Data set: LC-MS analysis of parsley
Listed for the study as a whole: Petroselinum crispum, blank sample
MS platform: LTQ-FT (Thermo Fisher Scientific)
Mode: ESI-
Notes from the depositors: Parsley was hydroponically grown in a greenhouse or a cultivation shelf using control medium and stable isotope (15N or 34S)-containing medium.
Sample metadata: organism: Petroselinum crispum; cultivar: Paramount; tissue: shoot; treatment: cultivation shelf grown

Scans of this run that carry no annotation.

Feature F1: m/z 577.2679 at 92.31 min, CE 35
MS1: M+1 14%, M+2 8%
peak_mz	182.819	207.153	225.074	225.973	243.019	257.117	299.128	317.189	328.201	400.487	429.465	469.509	477.401	505.309	515.351	520.601	533.370	550.101	559.529
rel. int.	0.05	0.05	1.00	0.03	0.11	0.03	0.56	0.05	0.06	0.04	0.04	0.06	0.04	0.06	0.03	0.03	0.09	0.04	0.19

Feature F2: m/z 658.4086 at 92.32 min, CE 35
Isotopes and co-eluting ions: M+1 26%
peak_mz	201.227	241.263	251.143	277.338	398.484	452.812	474.324	478.720	495.281	590.437	594.889	598.591	611.993	614.395	622.029	622.673	639.950	640.568
rel. int.	1.00	0.03	0.03	0.95	0.06	0.08	0.45	0.04	0.03	0.08	0.08	0.03	0.29	0.18	0.04	0.03	0.22	0.17

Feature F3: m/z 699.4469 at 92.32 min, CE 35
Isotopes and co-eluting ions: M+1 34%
peak_mz	535.377	553.637
rel. int.	0.04	1.00

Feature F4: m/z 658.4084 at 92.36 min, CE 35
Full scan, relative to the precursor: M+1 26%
peak_mz	201.151	208.164	277.262	331.282	380.443	404.091	456.505	474.427	570.481	599.830	612.031	613.959	640.198	641.173	643.482
rel. int.	1.00	0.04	1.00	0.07	0.16	0.04	0.13	0.20	0.03	0.07	0.14	0.10	0.11	0.07	0.03

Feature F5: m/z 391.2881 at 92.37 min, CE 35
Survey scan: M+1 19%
peak_mz	276.151	307.197	327.344	345.189	373.305	374.330
rel. int.	0.04	0.03	0.07	1.00	0.41	0.04

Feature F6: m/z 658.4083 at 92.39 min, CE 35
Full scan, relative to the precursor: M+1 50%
peak_mz	201.048	277.335	307.223	398.252	447.002	456.281	474.278	480.376	573.808	574.530	576.843	600.894	612.273	613.918	614.898	622.037	626.401	639.991	640.616
rel. int.	1.00	0.88	0.06	0.06	0.04	0.10	0.41	0.03	0.04	0.04	0.04	0.04	0.15	0.04	0.14	0.14	0.04	0.11	0.07

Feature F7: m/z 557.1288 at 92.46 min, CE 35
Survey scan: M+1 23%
peak_mz	224.823	242.985	330.236	471.445	480.264	510.761	513.171	520.378	539.701	543.295
rel. int.	0.05	0.04	0.07	0.04	0.04	0.03	1.00	0.03	0.07	0.04

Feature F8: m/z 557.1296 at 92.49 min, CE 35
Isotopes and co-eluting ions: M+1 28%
peak_mz	349.298	471.226	509.957	513.157
rel. int.	0.05	0.04	0.04	1.00

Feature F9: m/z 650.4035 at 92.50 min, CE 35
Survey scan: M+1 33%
peak_mz	200.003	215.132	277.221	412.263	452.303	518.176	530.752	554.653	604.071	606.426	612.237	616.990	618.676	622.268	623.497	632.403
rel. int.	0.03	1.00	0.04	0.06	0.38	0.03	0.03	0.06	0.13	0.60	0.12	0.05	0.04	0.18	0.06	0.13

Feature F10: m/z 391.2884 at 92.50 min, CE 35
peak_mz	276.228	327.322	345.318	373.297	374.308
rel. int.	0.04	0.16	1.00	0.33	0.06

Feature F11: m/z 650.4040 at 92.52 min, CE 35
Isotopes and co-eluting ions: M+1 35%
peak_mz	215.108	452.295	551.363	564.337	587.776	604.122	605.716	606.400	623.536	632.281
rel. int.	1.00	0.10	0.04	0.03	0.04	0.08	0.05	0.31	0.08	0.08

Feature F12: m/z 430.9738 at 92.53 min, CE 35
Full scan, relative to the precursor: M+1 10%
peak_mz	145.053	169.003	269.008	281.142	310.977	331.233	339.197	340.231	341.235	342.196	383.957	385.285	386.266	387.327	389.380	391.058	402.123	403.238	412.180	413.406	414.236	415.071
rel. int.	0.55	0.72	0.30	1.00	0.08	0.09	0.40	0.23	0.32	0.20	0.14	0.32	0.08	0.20	0.12	0.08	0.17	0.17	0.37	0.73	0.10	0.10
